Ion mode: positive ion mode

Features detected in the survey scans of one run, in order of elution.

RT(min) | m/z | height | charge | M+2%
3.81 | 1183.244 | 5.5e1 | 1 | 39
3.81 | 924.098 | 2.0e1 | 1 | -
3.81 | 1200.233 | 1.8e1 | - | -
3.81 | 318.200 | 1.4e1 | - | -
3.82 | 406.160 | 6.6e1 | - | -
3.82 | 607.095 | 1.9e1 | - | -
3.83 | 177.048 | 2.8e1 | - | -
3.83 | 338.539 | 2.7e1 | - | -
3.84 | 727.183 | 5.9e1 | - | -
3.84 | 586.965 | 1.8e1 | - | -
3.85 | 145.929 | 1.1e1 | - | -
3.86 | 635.052 | 7.0e1 | - | -
3.86 | 409.168 | 4.0e1 | - | -
3.87 | 600.097 | 4.7e1 | - | -
3.87 | 621.071 | 1.1e1 | - | -
3.89 | 566.865 | 2.9e1 | - | -
3.89 | 588.123 | 2.5e1 | - | -
3.89 | 141.957 | 2.0e1 | - | -
3.90 | 377.138 | 1.6e1 | - | -
3.91 | 723.066 | 4.7e1 | - | -
3.91 | 675.119 | 1.1e1 | - | -
3.92 | 757.167 | 4.1e1 | - | -
3.92 | 177.052 | 1.8e1 | - | -
3.92 | 442.122 | 2.5e1 | - | -
3.92 | 411.185 | 2.2e1 | - | -
3.93 | 1223.304 | 5.4e1 | - | -
3.93 | 627.139 | 4.3e1 | - | -
3.94 | 667.059 | 4.4e1 | 1 | -
3.94 | 333.027 | 1.9e1 | - | -
3.96 | 787.182 | 4.7e1 | - | -
3.97 | 365.136 | 2.5e1 | - | -
3.97 | 447.099 | 1.2e1 | - | -
3.97 | 759.185 | 1.7e1 | - | -
3.97 | 157.996 | 1.4e1 | - | -
3.98 | 128.949 | 4.3e1 | - | -
3.99 | 141.956 | 3.0e1 | - | -
4.00 | 596.147 | 5.9e1 | - | -
4.01 | 186.955 | 2.9e1 | - | -
4.01 | 111.016 | 2.7e1 | - | -
4.02 | 130.963 | 3.9e1 | - | -
4.03 | 411.185 | 2.8e1 | - | -
4.03 | 145.927 | 1.5e1 | - | -
4.03 | 114.969 | 1.2e1 | - | -
4.03 | 209.149 | 6.2e1 | - | -
4.03 | 263.134 | 1.7e1 | - | -
4.04 | 619.064 | 4.1e1 | - | -
4.04 | 417.233 | 1.5e1 | - | -
4.04 | 115.963 | 1.3e1 | - | -
4.05 | 592.097 | 6.5e1 | 1 | -
4.05 | 708.027 | 2.1e1 | - | -
4.06 | 665.064 | 6.0e1 | - | -
4.06 | 1184.199 | 5.1e1 | - | -
4.06 | 1152.255 | 4.9e1 | - | -
4.06 | 416.224 | 4.1e1 | - | -
4.06 | 569.473 | 3.7e1 | - | -
4.06 | 1975.987 | 2.0e1 | - | -
4.07 | 569.157 | 6.7e1 | - | -
4.07 | 603.097 | 3.8e1 | - | -
4.08 | 925.193 | 4.8e1 | - | -
4.08 | 1521.233 | 4.6e1 | - | -
4.10 | 481.965 | 3.0e1 | - | -
4.10 | 640.245 | 1.9e1 | - | -
4.11 | 612.156 | 4.8e1 | - | -
4.11 | 841.081 | 4.0e1 | - | -
4.12 | 186.953 | 2.3e1 | - | -
4.13 | 151.034 | 6.9e1 | - | -
4.13 | 128.948 | 3.6e1 | - | -
4.14 | 691.628 | 2.0e1 | - | -
4.15 | 141.049 | 2.3e1 | - | -
4.16 | 619.059 | 6.9e1 | - | -
4.16 | 1182.180 | 5.9e1 | - | -
4.16 | 956.105 | 2.7e1 | - | -
4.16 | 159.092 | 1.7e1 | - | -
4.16 | 1186.207 | 1.6e1 | - | -
4.16 | 618.536 | 1.3e1 | - | -
4.17 | 592.088 | 5.8e1 | - | -
4.17 | 1151.254 | 5.8e1 | 1 | -
4.17 | 664.053 | 5.1e1 | - | -
4.17 | 588.120 | 4.1e1 | - | -
4.17 | 592.601 | 2.7e1 | - | -
4.17 | 331.544 | 2.1e1 | - | -
4.17 | 618.562 | 1.6e1 | - | -
4.17 | 659.076 | 1.5e1 | - | -
4.18 | 445.094 | 2.2e1 | - | -
4.19 | 612.168 | 2.5e1 | - | -
4.19 | 319.107 | 1.4e1 | - | -
4.19 | 155.065 | 1.6e1 | - | -
4.22 | 598.152 | 4.2e1 | - | -
4.23 | 634.213 | 3.8e1 | - | -
4.23 | 757.196 | 3.5e1 | - | -
4.23 | 141.956 | 3.1e1 | - | -
4.25 | 610.248 | 5.6e1 | - | -
4.25 | 158.001 | 1.3e1 | - | -
4.27 | 111.982 | 1.2e1 | - | -
4.28 | 1212.270 | 4.4e1 | - | -
4.28 | 325.032 | 2.3e1 | - | -
4.29 | 598.392 | 7.0e1 | - | -
4.29 | 449.095 | 6.7e1 | - | -
4.29 | 339.061 | 6.0e1 | - | -
4.29 | 633.106 | 5.1e1 | - | -
4.29 | 1213.256 | 2.8e1 | - | -
4.29 | 1189.293 | 2.3e1 | - | -
4.30 | 610.252 | 3.3e1 | - | -
4.32 | 158.003 | 1.7e1 | - | -
4.32 | 582.117 | 1.2e1 | - | -
4.33 | 339.067 | 5.1e1 | - | -
4.35 | 128.951 | 4.0e1 | - | -
4.36 | 128.947 | 5.3e1 | - | -
4.36 | 141.954 | 2.7e1 | - | -
4.36 | 579.157 | 1.5e1 | - | -
4.38 | 609.269 | 1.3e1 | - | -
4.39 | 566.142 | 6.8e1 | - | -
4.39 | 536.214 | 5.0e1 | - | -
4.39 | 755.163 | 4.3e1 | - | -
4.39 | 406.052 | 3.6e1 | - | -
4.39 | 593.130 | 3.4e1 | 1 | -
4.39 | 780.149 | 3.4e1 | - | -
4.39 | 147.040 | 3.2e1 | - | -
4.39 | 407.053 | 2.0e1 | - | -
4.39 | 433.114 | 1.6e1 | - | -
4.40 | 756.163 | 6.0e1 | - | -
4.40 | 664.059 | 4.2e1 | - | -
4.41 | 771.191 | 3.6e1 | - | -
4.41 | 799.153 | 1.7e1 | - | -
4.41 | 628.455 | 6.6e1 | - | -
4.41 | 1574.373 | 6.2e1 | - | -
4.41 | 840.106 | 5.2e1 | - | -
4.41 | 1573.395 | 4.9e1 | - | -
4.41 | 820.166 | 3.1e1 | - | -
4.42 | 801.169 | 5.7e1 | 1 | -
4.42 | 1464.250 | 3.9e1 | - | -
4.42 | 1466.271 | 2.8e1 | - | -
4.42 | 629.668 | 2.6e1 | - | -
4.42 | 421.060 | 2.0e1 | - | -
4.43 | 841.112 | 6.9e1 | - | -
4.43 | 840.097 | 5.3e1 | - | -
4.43 | 680.089 | 4.5e1 | - | -
4.43 | 785.166 | 4.0e1 | - | -
4.43 | 628.617 | 3.9e1 | - | -
4.43 | 810.168 | 3.4e1 | - | -
4.43 | 652.116 | 2.1e1 | - | -
4.43 | 577.133 | 1.9e1 | - | -
4.43 | 835.162 | 1.1e1 | - | -
4.46 | 112.010 | 1.3e1 | - | -
4.46 | 580.147 | 1.9e1 | - | -
4.47 | 141.957 | 3.1e1 | - | -
4.47 | 155.031 | 2.1e1 | - | -
4.48 | 157.999 | 1.5e1 | - | -
4.48 | 115.963 | 1.4e1 | - | -
4.49 | 611.154 | 4.2e1 | - | -
4.49 | 593.139 | 4.1e1 | - | -
4.49 | 111.016 | 3.5e1 | - | -
4.49 | 111.978 | 1.4e1 | - | -
4.50 | 128.948 | 4.9e1 | - | -
4.51 | 112.957 | 1.2e1 | - | -
4.52 | 536.220 | 3.4e1 | - | -
4.52 | 114.969 | 1.2e1 | - | -
4.53 | 715.119 | 4.8e1 | - | -
4.53 | 145.929 | 1.5e1 | - | -
4.56 | 147.040 | 2.3e1 | - | -
4.57 | 423.121 | 4.4e1 | - | -
4.57 | 100.503 | 1.2e1 | - | -
4.57 | 624.144 | 1.1e1 | - | -
4.57 | 496.198 | 4.3e1 | - | -
4.58 | 115.963 | 1.4e1 | - | -
4.58 | 100.506 | 1.2e1 | - | -
4.59 | 186.954 | 3.6e1 | - | -
4.60 | 141.957 | 3.4e1 | - | -
4.60 | 112.015 | 1.8e1 | - | -
4.62 | 111.018 | 4.1e1 | - | -
4.63 | 163.130 | 5.3e1 | - | -
4.64 | 233.076 | 3.5e1 | - | -
4.64 | 437.980 | 3.4e1 | - | -
4.64 | 143.112 | 1.1e1 | - | -
4.65 | 543.171 | 5.9e1 | 1 | -
4.65 | 559.144 | 4.7e1 | - | -
4.65 | 137.060 | 3.3e1 | - | -
4.66 | 312.119 | 4.7e1 | - | -
4.67 | 110.016 | 1.5e1 | - | -
4.68 | 609.170 | 4.4e1 | - | -
4.68 | 565.152 | 2.5e1 | - | -
4.68 | 541.235 | 1.7e1 | - | -
4.71 | 577.145 | 5.8e1 | - | -
4.72 | 141.954 | 3.2e1 | - | -
4.74 | 950.101 | 5.3e1 | 1 | -
4.74 | 114.967 | 1.2e1 | - | -
4.74 | 111.017 | 3.9e1 | - | -
4.77 | 186.955 | 2.8e1 | - | -
4.77 | 317.057 | 1.6e1 | - | -
4.78 | 157.999 | 1.7e1 | - | -
4.78 | 112.010 | 1.4e1 | - | -
4.79 | 113.961 | 5.7e1 | - | -
4.80 | 169.977 | 1.6e1 | - | -
4.80 | 114.970 | 1.6e1 | - | -
4.82 | 145.930 | 1.3e1 | - | -
4.83 | 115.966 | 1.4e1 | - | -
4.83 | 464.123 | 1.2e1 | - | -
4.85 | 147.041 | 5.4e1 | - | -
4.85 | 856.125 | 4.7e1 | - | -
4.85 | 428.067 | 4.1e1 | - | -
